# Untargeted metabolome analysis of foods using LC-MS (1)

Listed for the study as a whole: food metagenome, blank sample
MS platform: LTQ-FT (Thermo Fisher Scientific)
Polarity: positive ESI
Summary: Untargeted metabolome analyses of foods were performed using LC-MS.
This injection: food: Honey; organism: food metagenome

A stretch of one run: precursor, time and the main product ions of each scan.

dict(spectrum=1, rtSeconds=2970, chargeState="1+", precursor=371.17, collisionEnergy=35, m_z=[190.9006,209.0862,237.2204,269.1506,281.1774,311.0173,322.0666,325.0705,327.1407,330.1636,335.2870,353.2377,354.2425], height=[4.1,34.5,3.5,5.1,27.1,34.8,3.0,14.0,8.7,4.0,3.2,100.0,28.4])

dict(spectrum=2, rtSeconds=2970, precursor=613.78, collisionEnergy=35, m_z=[343.1432,396.4858,437.1166,446.1682,452.3717,462.4119,468.3415,469.2376,541.2769,551.2504,569.5102,577.2108,595.2755,596.2195], height=[22.3,26.6,69.2,33.1,89.4,33.9,45.5,27.3,21.7,39.2,22.9,90.9,100.0,75.3])

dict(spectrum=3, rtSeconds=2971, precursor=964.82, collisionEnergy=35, m_z=[436.2844,464.1109,521.5286,596.9515,639.3122,694.4018,753.2831,784.2683,804.6766,816.6617,875.7700,904.0986,923.2136,946.9619], height=[31.1,17.3,18.0,19.6,20.6,16.6,28.8,44.0,15.7,18.2,23.5,22.8,42.7,100.0])

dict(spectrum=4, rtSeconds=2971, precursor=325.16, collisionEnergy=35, m_z=[162.8445,172.9942,177.2097,193.1547,246.9728,253.0957,258.2786,258.9785,268.1670,269.2296,271.0233,288.2464,288.8601,307.1510], height=[3.8,4.0,2.8,5.6,2.7,3.0,4.8,7.2,100.0,95.6,18.0,3.6,70.4,31.2])

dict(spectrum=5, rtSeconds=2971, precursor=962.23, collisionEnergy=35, m_z=[280.9026,496.5492,652.1731,696.4766,698.5364,728.7895,764.6360,775.3520,800.5837,828.7922,917.9759,921.6129,943.7222,946.8843], height=[8.8,28.7,35.6,13.5,20.8,71.2,68.3,28.6,28.8,25.8,13.7,34.2,42.4,100.0])

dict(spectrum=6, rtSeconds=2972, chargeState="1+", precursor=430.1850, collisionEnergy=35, m_z=[144.0188,172.0743,190.0464,191.0809,280.1503,298.2955,326.2036,327.2788,366.2509,372.3214,373.3564,384.2932,412.3355,413.2054], height=[9.0,8.9,72.4,15.5,5.1,15.6,100.0,56.5,5.3,12.1,5.4,5.2,12.0,17.4])

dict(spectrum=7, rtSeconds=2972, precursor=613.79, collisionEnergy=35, m_z=[199.2369,288.9128,309.0287,467.5237,468.7769,470.1995,492.1268,505.3060,512.5573,550.5891,578.1179,595.3375,596.3859,604.2075], height=[20.4,30.2,37.2,32.1,36.7,26.1,33.7,20.3,27.4,24.3,100.0,72.8,93.3,27.4])

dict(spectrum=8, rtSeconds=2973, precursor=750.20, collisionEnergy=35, m_z=[267.1257,418.3315,546.3629,570.2902,587.5080,591.1245,620.1804,677.1998,688.9158,727.9357,731.3346,732.3347,733.0967,734.7682], height=[23.5,26.5,25.5,27.4,25.3,34.1,24.4,28.6,28.8,26.7,100.0,81.5,26.1,50.8])

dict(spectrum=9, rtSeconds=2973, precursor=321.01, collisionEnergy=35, m_z=[120.0347,216.2282,217.2172,218.1008,236.1246,240.0427,254.1167,264.0633,265.1212,275.0927,285.3200,293.3043,303.1051,314.2090], height=[6.7,15.5,28.3,6.5,7.6,18.3,5.9,5.7,9.0,25.3,24.2,6.5,100.0,6.0])

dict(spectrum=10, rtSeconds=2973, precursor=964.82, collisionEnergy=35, m_z=[386.3259,605.9599,748.5507,778.1313,784.1898,816.4962,844.2070,868.4656,874.4328,883.9121,904.4227,908.7881,933.8998,946.1503], height=[23.4,47.6,24.0,44.4,77.0,34.3,100.0,19.9,56.7,46.3,24.2,77.3,77.6,53.2])

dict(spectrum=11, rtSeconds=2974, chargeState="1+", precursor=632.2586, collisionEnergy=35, m_z=[452.3784,470.3326], height=[14.6,100.0])

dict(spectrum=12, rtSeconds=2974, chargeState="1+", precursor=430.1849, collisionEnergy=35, m_z=[143.9975,171.9377,190.0088,191.0977,278.1952,298.2343,299.2391,326.1935,327.2125,366.4083,372.1836,373.3244,412.2201,413.2414], height=[8.2,6.0,49.9,9.4,3.0,5.9,3.0,100.0,41.0,3.6,9.3,3.3,4.7,9.1])

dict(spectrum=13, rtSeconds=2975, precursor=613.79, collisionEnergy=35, m_z=[232.2285,355.2416,432.9247,451.2850,454.9158,493.7012,523.5090,542.1694,577.4272,591.2118,595.2211,596.0730,596.6765,598.7781], height=[28.6,52.5,58.2,44.3,37.7,35.1,61.3,31.7,37.7,33.5,97.3,40.7,100.0,78.7])

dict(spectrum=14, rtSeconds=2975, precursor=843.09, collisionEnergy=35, m_z=[421.4476,663.1531,704.4324,716.8581,718.4545,752.7770,815.6785,824.3748,825.2132,840.3776], height=[55.1,24.9,26.4,62.6,96.9,27.9,59.4,71.2,53.6,100.0])

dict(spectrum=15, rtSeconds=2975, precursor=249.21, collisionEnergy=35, m_z=[114.9962,116.9879,173.0139,175.0639,190.8306,192.9718,203.0061,213.0577,221.0737,229.2131,231.0564], height=[26.8,6.7,100.0,9.1,4.2,3.8,11.5,5.2,4.1,3.6,25.8])

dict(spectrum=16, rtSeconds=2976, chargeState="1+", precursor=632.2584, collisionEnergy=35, m_z=[452.3388,470.2852], height=[13.7,100.0])

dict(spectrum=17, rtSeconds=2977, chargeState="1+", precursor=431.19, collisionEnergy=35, m_z=[143.9077,171.9627,190.0199,190.9443,298.3008,312.2990,326.2104,327.2054,366.2406,372.4273,373.4241,385.2632,412.1754,413.2638], height=[7.2,5.6,44.2,10.7,5.1,4.9,100.0,87.3,5.6,8.6,7.3,6.0,4.2,20.4])

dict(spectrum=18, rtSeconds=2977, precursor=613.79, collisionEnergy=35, m_z=[318.3132,433.3266,450.6926,451.4522,452.3313,468.4792,471.3964,487.2955,560.5776,569.4832,580.8456,595.1844,596.3279,605.2628], height=[31.1,27.1,41.4,47.8,42.9,24.3,21.0,50.8,18.8,22.6,21.1,56.2,100.0,24.6])

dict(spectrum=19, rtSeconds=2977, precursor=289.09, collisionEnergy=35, m_z=[126.9288,180.9958,188.8662,199.0884,201.1432,206.8735,209.0324,227.0615,228.8212,243.1200,252.9924,261.1957,271.0556,272.0909], height=[5.1,4.3,2.5,4.1,2.5,3.8,8.7,34.2,2.6,2.5,6.1,2.7,100.0,6.7])

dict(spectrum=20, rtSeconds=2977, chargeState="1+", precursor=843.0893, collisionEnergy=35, m_z=[570.0569,646.0076,646.9525,680.4059,683.4120,709.4745,713.4908,752.6281,757.8206,781.3484,799.5872,824.5648,825.4459,826.3416], height=[14.8,19.1,22.2,23.4,17.4,17.7,18.1,26.1,14.6,29.8,21.1,100.0,39.3,22.0])

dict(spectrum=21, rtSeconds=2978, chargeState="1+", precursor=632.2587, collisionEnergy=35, m_z=[452.2780,470.2762], height=[18.4,100.0])

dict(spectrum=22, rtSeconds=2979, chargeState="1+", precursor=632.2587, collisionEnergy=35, m_z=[219.9813,365.2089,383.4685,401.3022,452.3868,470.4277,471.3845,573.7431,583.2253,614.5403,615.6002], height=[7.4,2.1,2.0,3.5,12.9,38.3,100.0,10.9,10.3,3.9,25.5])

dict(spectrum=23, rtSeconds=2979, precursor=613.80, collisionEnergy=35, m_z=[298.2083,318.2497,440.3217,451.0951,468.4084,481.5651,494.3841,503.0799,557.7670,560.7178,564.2494,595.4913,596.4559,604.4514], height=[38.5,35.9,54.3,32.8,31.8,32.5,32.6,35.3,29.0,28.5,48.9,100.0,39.3,33.5])

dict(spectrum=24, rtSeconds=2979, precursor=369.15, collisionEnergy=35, m_z=[166.9782,207.1016,209.1920,273.2648,278.9098,283.1451,295.1278,308.2695,309.2798,311.1271,323.2901,327.1962,333.2408,351.3173], height=[6.8,71.2,6.3,7.3,16.5,10.4,8.1,5.5,18.5,6.0,7.3,17.7,8.5,100.0])

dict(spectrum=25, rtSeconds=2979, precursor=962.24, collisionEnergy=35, m_z=[413.2847,522.2270,632.2595,680.4301,683.2894,709.3724,738.4982,842.3220,901.9465,907.0744,931.5323,933.1220,943.2888,944.3352], height=[21.8,41.3,28.6,30.4,16.9,40.3,34.4,19.4,44.2,17.8,95.6,56.8,100.0,48.0])

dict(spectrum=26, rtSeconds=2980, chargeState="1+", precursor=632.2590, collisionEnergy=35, m_z=[452.3345,453.4631,470.3120,471.2831,533.5497,543.6075,552.8816,614.5587,615.3818,616.4991,622.1553], height=[13.3,14.2,70.6,100.0,2.2,2.5,2.0,3.0,5.0,2.0,3.7])

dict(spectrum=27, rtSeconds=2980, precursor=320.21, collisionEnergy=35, m_z=[200.1365,211.8729,216.1506,229.8840,232.0486,249.1963,271.3033,274.2377,274.8751,279.0908,292.3506,302.1271,302.9800,308.8129], height=[7.2,3.4,100.0,4.6,3.1,7.2,10.5,7.2,4.0,3.0,3.4,43.1,35.0,3.4])

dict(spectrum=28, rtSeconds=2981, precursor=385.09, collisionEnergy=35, m_z=[220.1296,223.1198,259.0088,265.0241,276.9731,295.0023,306.9276,311.2281,325.0631,336.9128,338.8554,349.0532,354.4136,367.2402], height=[4.9,3.9,10.5,9.3,29.7,95.8,6.6,4.3,63.2,6.3,3.8,44.5,4.5,100.0])

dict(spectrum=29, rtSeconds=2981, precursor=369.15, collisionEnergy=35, m_z=[207.0920,265.1227,283.0929,291.0839,307.3021,308.0786,309.1568,323.3187,326.7888,333.3744,338.2701,350.4225,351.3078,352.1696], height=[50.4,7.1,8.0,5.1,6.6,4.5,21.2,6.6,6.1,10.6,6.6,10.9,100.0,9.1])

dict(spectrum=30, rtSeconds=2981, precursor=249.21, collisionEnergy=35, m_z=[114.8657,172.9370,174.9087,184.1042,191.1240,203.0826,207.0909,207.9704,209.1758,213.0988,221.2044,231.1504,232.2186,240.1031], height=[40.6,100.0,11.1,3.8,8.6,13.9,4.2,6.1,3.3,8.2,3.0,23.4,4.5,5.4])

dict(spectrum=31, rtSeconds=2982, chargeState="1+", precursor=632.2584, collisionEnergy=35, m_z=[452.4520,453.3672,470.3165,471.3798,553.9677,614.5135,615.3475], height=[16.9,15.4,96.5,100.0,2.6,2.8,8.2])

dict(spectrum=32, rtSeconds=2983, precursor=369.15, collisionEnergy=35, m_z=[167.1138,207.0986,269.2061,275.2747,279.0966,281.2599,283.0606,309.2898,323.2041,325.2133,327.1796,333.1290,351.2643,352.1745], height=[5.4,57.9,7.1,8.0,16.3,8.1,18.3,31.7,10.1,6.3,16.9,9.6,100.0,12.1])

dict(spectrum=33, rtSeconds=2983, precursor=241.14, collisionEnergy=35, m_z=[127.0533,130.8664,137.0942,139.0702,151.0646,167.1889,169.0402,176.9692,179.0651,183.0708,196.9853,205.1433,209.0984,223.1319], height=[5.0,4.6,8.7,9.8,7.9,7.4,5.4,7.7,19.8,4.6,90.0,41.7,9.0,100.0])

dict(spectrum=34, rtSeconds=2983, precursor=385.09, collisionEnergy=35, m_z=[220.2316,227.0811,237.2676,265.1342,277.1125,295.0282,301.1092,325.1047,336.9567,343.7101,349.1375,367.0623,368.1382,375.7650], height=[2.6,5.4,5.2,3.0,41.5,100.0,4.2,60.7,5.9,6.2,43.0,81.1,7.0,4.9])

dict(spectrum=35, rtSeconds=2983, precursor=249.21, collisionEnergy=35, m_z=[114.8728,116.9198,172.9641,174.9388,189.0533,193.1018,195.1388,204.1731,212.9629,231.0763], height=[25.9,16.4,100.0,9.6,3.8,5.1,2.1,2.2,6.3,20.9])

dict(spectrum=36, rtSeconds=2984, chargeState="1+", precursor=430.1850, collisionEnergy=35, m_z=[143.9864,172.0239,190.0378,298.2819,326.1568,340.2301,372.3351,384.1735,394.3443,412.1678], height=[4.3,3.5,22.9,3.2,100.0,4.2,17.8,2.5,2.4,13.5])

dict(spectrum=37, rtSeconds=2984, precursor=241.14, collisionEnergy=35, m_z=[126.9357,137.1260,139.0868,141.0591,151.0701,156.8015,166.9835,177.1679,179.1523,181.0624,182.9492,197.0059,205.0946,223.0448], height=[8.5,4.6,3.1,4.4,8.0,2.9,5.5,6.3,20.3,6.8,3.6,100.0,37.5,95.4])

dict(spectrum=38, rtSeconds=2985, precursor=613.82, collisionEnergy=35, m_z=[466.3340,471.1829,528.4971,551.3190,595.3489,596.2748], height=[29.2,22.0,25.0,33.4,58.2,100.0])

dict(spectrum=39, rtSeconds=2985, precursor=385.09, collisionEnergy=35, m_z=[219.2222,220.1005,258.9557,265.1577,276.8617,283.1658,294.9563,307.1386,324.9976,331.1438,336.9256,349.0177,367.1443,375.3598], height=[3.9,7.2,13.6,5.6,33.8,3.7,71.5,7.3,49.0,8.9,3.9,32.9,100.0,5.0])

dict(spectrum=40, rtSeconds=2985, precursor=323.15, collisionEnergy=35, m_z=[187.1709,190.0961,198.9561,205.1271,225.2621,230.0716,231.2202,259.0421,263.1190,269.2053,277.1998,279.2930,287.1680,305.2488], height=[2.2,2.0,4.2,7.8,3.8,12.1,5.3,12.4,3.0,2.2,13.4,4.5,59.4,100.0])

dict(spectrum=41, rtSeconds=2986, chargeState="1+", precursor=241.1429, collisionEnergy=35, m_z=[126.9481,137.0247,144.8766,150.9501,165.0488,167.0775,176.9950,179.0584,181.1260,184.9505,196.9946,205.1170,209.1242,223.0998], height=[3.8,6.1,3.3,3.6,6.5,7.6,4.8,15.5,3.9,4.2,89.1,31.1,3.4,100.0])

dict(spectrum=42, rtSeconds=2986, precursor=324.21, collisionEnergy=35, m_z=[212.1511,268.2202,306.1752], height=[2.7,100.0,6.6])

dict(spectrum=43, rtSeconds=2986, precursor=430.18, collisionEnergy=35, m_z=[144.0351,172.0356,190.0157,278.2300,280.1408,298.2006,312.1936,326.1927,340.1939,366.3561,372.2176,373.3467,411.2536,412.3332], height=[4.7,3.5,26.6,4.1,3.1,5.5,3.6,100.0,3.9,3.6,21.5,3.3,3.9,15.6])

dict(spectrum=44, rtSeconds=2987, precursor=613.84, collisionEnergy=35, m_z=[395.4387,404.4490,411.2337,433.2325,434.2275,452.3675,500.1324,523.2111,542.5191,551.8801,578.1638,595.3487,596.0740,597.1199], height=[24.3,17.9,35.7,23.7,17.1,17.4,16.0,17.8,17.1,24.0,45.7,100.0,44.6,17.3])

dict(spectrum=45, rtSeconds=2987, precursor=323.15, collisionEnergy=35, m_z=[187.1468,205.0160,220.9849,230.1073,231.0959,241.1842,259.1257,269.2523,277.1755,287.2225,305.1211], height=[4.0,5.1,2.7,11.9,2.8,6.3,14.6,2.0,12.7,42.6,100.0])

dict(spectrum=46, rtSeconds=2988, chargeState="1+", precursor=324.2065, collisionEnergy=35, m_z=[212.2149,268.1680,288.1655,306.0757], height=[2.7,100.0,2.7,6.6])

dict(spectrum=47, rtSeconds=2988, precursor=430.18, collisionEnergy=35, m_z=[143.9600,172.0166,189.9892,226.1778,298.1739,326.1841,329.4053,372.2510,376.9467,384.4271,411.2461,412.2974,414.8895,420.8236], height=[5.4,13.4,39.9,3.2,6.8,100.0,2.8,28.2,3.1,5.5,4.9,17.9,2.9,5.7])

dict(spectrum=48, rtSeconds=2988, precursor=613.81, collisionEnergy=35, m_z=[213.0090,227.2133,391.1367,468.4221,471.1498,503.3848,523.0866,547.0709,562.7641,570.2910,595.3686,596.3212,597.2722,605.3813], height=[45.5,43.4,28.7,24.8,27.6,23.0,81.1,49.9,26.0,24.5,61.5,100.0,34.6,51.8])

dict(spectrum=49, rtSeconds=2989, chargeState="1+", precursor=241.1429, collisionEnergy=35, m_z=[126.9396,138.1207,150.0783,152.0880,165.9654,178.0530,178.9835,180.0496,196.1510,197.1057,198.1303,206.1266,214.0196,224.1373], height=[4.3,4.9,3.8,5.3,10.3,4.1,3.9,19.5,3.9,30.4,77.1,38.6,6.8,100.0])

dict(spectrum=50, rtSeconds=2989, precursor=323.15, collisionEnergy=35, m_z=[173.1279,187.0211,205.0534,230.1651,231.1083,241.2256,245.1902,259.2139,269.1837,277.1064,287.2120,305.1568], height=[2.1,6.3,5.2,13.0,3.1,3.5,2.4,17.9,2.2,11.1,40.4,100.0])

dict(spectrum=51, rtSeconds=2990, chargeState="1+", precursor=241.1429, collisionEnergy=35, m_z=[122.0083,138.0270,151.0188,168.0560,180.1268,182.0587,197.1355,198.1145,200.1379,206.1140,207.1484,214.0720,224.0627,229.9823], height=[5.1,4.8,5.6,4.0,24.0,9.5,7.3,79.7,5.1,29.0,3.9,13.5,100.0,5.0])

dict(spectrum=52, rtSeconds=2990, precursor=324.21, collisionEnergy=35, m_z=[212.1624,268.1469,288.0139,306.1402], height=[2.5,100.0,2.8,5.2])

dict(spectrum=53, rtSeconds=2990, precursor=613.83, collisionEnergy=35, m_z=[221.0472,232.0262,253.0847,411.4557,417.0406,418.3834,433.2719,454.1081,510.1740,533.3525,560.2183,595.4659,596.6767,604.6608], height=[24.3,17.3,34.2,26.2,28.8,22.6,41.6,22.6,13.2,13.2,13.7,100.0,31.1,14.6])

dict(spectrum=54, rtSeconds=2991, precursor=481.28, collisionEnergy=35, m_z=[171.1684,172.1954,179.1013,241.1174,301.1760,316.3810,317.2451,334.2338,335.3527,357.1223,421.1255,422.2118,463.1738,464.3866], height=[9.1,20.3,9.9,93.2,9.0,32.5,21.9,56.4,100.0,18.2,16.9,16.2,53.7,20.9])

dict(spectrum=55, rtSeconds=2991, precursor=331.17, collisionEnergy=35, m_z=[96.9449,169.0639,186.8785,197.0120,236.9442,240.9142,246.0247,285.0779,286.2440,295.2748,298.9952,301.0630,303.2039,313.2077], height=[3.8,16.9,17.8,6.1,5.0,9.0,4.3,16.9,5.9,19.4,6.5,6.7,3.1,100.0])

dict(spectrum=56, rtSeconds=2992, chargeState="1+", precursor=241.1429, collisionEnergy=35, m_z=[96.1316,123.9989,127.0794,128.0982,138.9842,158.0495,178.1499,178.9544,179.8650,197.0632,198.1599,206.1825,214.1005,224.0708], height=[4.5,4.7,4.5,17.5,8.4,15.1,6.7,4.4,12.0,19.4,56.1,41.9,17.0,100.0])

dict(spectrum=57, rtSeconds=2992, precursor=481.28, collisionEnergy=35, m_z=[197.0812,204.9348,223.2058,241.1449,301.2934,316.2202,317.2173,334.2850,335.3761,361.0848,431.4672,433.1212,445.1579,463.0638], height=[7.3,4.2,6.8,100.0,6.8,10.7,27.3,25.4,37.5,6.3,6.4,8.5,13.5,23.4])

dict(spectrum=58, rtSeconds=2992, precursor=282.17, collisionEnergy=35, m_z=[170.7911,190.9582,212.0891,218.7473,220.0840,222.9381,240.8859,244.0512,246.2255,254.0980,261.1689,263.9274,265.2296,273.0493], height=[7.0,9.9,12.2,5.4,7.7,11.1,10.6,12.5,19.1,22.7,12.4,100.0,27.7,19.6])

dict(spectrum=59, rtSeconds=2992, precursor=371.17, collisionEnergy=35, m_z=[199.0991,209.1592,217.1002,259.0205,281.2120,309.2542,311.2282,324.3678,325.3856,335.0631,340.7478,352.3815,353.3120,354.3826], height=[2.5,27.6,2.2,3.1,17.0,4.3,26.1,7.6,8.1,14.1,3.5,22.6,100.0,4.0])

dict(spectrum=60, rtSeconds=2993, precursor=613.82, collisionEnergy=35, m_z=[373.1118,450.2143,451.2064,468.5696,537.3625,554.9276,570.2197,577.0738,583.0944,584.5484,594.9022,595.5233,596.3757,604.9375], height=[45.2,100.0,30.3,28.7,25.5,40.5,24.5,44.5,62.5,34.8,96.3,83.7,62.8,23.5])
